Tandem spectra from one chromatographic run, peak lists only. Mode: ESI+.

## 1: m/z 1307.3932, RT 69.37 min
m/z (Th)	rel_int %
1290.2805	100
1248.2963	62
1291.3586	57
311.0624	48
1053.3473	45
1275.1794	42
355.1136	39
1201.4161	34
1220.1072	30
658.6558	30

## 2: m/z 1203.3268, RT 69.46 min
m/z (Th)	rel_int %
221.0837	100
281.0499	85
341.0167	84
149.0446	69
355.0688	68
225.0421	51
299.0609	45
147.0652	34
207.0318	33
359.0281	32

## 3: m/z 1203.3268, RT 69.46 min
m/z (Th)	rel_int %
281.0501	100
221.0836	88
341.0167	78
355.0687	62
149.0443	59
299.0606	43
225.0422	39
207.0315	31
359.0269	31
342.0178	28

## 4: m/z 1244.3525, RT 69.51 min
m/z (Th)	rel_int %
1185.4565	100
1227.2650	80
1186.2196	60
1201.0924	53
634.5503	46
1158.2867	45
962.0771	41
1052.8926	35
616.5823	33
636.9132	27

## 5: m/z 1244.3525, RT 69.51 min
m/z (Th)	rel_int %
1244.3364	100
1225.9504	27
1227.1904	25
1184.5477	20
618.8281	20
616.5513	13
1228.2338	12
1176.2902	11
1167.9379	11
1132.5348	10

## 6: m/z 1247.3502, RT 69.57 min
m/z (Th)	rel_int %
1230.1859	100
1229.2679	94
1189.8625	57
1231.2333	24
1193.3359	23
699.9717	23
495.7772	22
1204.8929	22
637.5020	21
1217.3928	21

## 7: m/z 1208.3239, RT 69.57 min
m/z (Th)	rel_int %
431.1460	100
357.1079	81
432.1329	73
433.1426	53
430.1116	50
343.0216	43
429.0886	43
355.1082	42
505.1945	42
356.0797	39

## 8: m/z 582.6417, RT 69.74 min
m/z (Th)	rel_int %
564.2983	100
563.6973	19
326.0158	13
325.0060	10
298.0424	9
354.0039	8
296.6870	6
269.0555	6
297.2924	5
352.9847	4

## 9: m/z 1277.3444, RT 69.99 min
m/z (Th)	rel_int %
221.0838	100
281.0503	80
341.0164	75
355.0689	68
149.0445	59
225.0421	57
299.0606	46
359.0282	38
207.0317	33
147.0652	32

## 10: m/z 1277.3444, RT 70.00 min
m/z (Th)	rel_int %
221.0835	100
281.0503	89
341.0167	72
355.0680	66
149.0443	55
225.0419	51
299.0604	44
359.0267	37
207.0318	32
147.0653	29

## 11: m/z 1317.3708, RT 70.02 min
m/z (Th)	rel_int %
1300.3890	100
1301.3217	79
1260.3654	61
709.5527	51
937.1358	43
1281.1711	41
953.6765	36
1033.5062	35
1282.4480	30
746.7618	30

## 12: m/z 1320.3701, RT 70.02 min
m/z (Th)	rel_int %
1302.2795	100
1303.1632	49
1259.2551	47
1285.3187	41
1260.1495	40
1262.6685	35
657.3635	32
1161.3295	28
1274.4946	25
685.6179	24

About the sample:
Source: Homo sapiens
Mass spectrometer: LTQ Orbitrap Velos
Preparation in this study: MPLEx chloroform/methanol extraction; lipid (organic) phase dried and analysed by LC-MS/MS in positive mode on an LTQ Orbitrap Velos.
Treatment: MERS-CoV delta16 mutant infection
Time: 3 hours
Method: lipidomics, positive mode
Material: Calu-3 2B4 cells
Project: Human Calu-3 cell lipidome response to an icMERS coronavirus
